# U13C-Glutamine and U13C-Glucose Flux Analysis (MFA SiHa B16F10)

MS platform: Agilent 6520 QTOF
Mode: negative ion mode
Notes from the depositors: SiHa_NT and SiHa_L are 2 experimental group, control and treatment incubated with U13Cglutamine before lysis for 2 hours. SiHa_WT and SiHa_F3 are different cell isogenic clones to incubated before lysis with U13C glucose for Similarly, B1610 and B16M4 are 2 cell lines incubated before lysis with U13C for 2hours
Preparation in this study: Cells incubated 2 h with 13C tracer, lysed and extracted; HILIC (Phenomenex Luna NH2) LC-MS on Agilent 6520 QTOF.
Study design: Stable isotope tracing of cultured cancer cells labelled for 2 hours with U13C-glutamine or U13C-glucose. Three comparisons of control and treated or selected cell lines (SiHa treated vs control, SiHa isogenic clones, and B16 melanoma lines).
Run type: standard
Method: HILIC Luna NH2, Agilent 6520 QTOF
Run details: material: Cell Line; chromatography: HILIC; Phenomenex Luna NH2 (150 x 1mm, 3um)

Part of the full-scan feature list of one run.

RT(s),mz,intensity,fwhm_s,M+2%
1287,631.796,7.0e2,63,-
1288,134.972,1.4e3,78,-
1288,177.037,1.2e3,11,-
1289,735.775,9.5e2,29,-
1289,581.366,8.0e2,16,-
1289,519.330,7.5e2,10,-
1289,648.810,7.3e2,31,-
1290,435.281,1.2e3,26,-
1290,193.057,7.9e2,16,-
1290,363.208,7.5e2,5,-
1291,312.985,1.1e3,37,-
1292,432.262,1.3e3,14,-
1292,319.891,8.4e2,12,-
1293,516.809,1.3e3,7,-
1293,235.110,1.1e3,11,-
1293,351.860,9.7e2,25,-
1293,295.887,7.1e2,15,-
1294,664.780,8.5e2,29,-
1294,543.847,7.6e2,27,-
1294,465.287,7.3e2,10,-
1295,621.824,1.5e3,76,-
1295,358.880,1.3e3,76,-
1295,275.109,1.0e3,11,-
1295,434.967,1.0e3,14,-
1295,347.212,8.4e2,54,-
1295,448.272,8.4e2,11,-
1295,320.886,7.7e2,42,-
1296,595.805,1.6e3,6,-
1296,423.274,1.3e3,248,-
1296,210.928,1.2e3,17,-
1297,400.863,1.3e3,22,-
1297,254.958,1.1e3,12,-
1297,288.909,9.7e2,11,-
1297,521.850,9.4e2,14,-
1298,804.768,8.7e2,80,-
1298,265.005,8.5e2,22,-
1298,313.902,8.3e2,9,-
1299,708.776,1.2e3,78,-
1299,196.996,7.5e2,9,-
1300,698.760,9.6e2,31,-
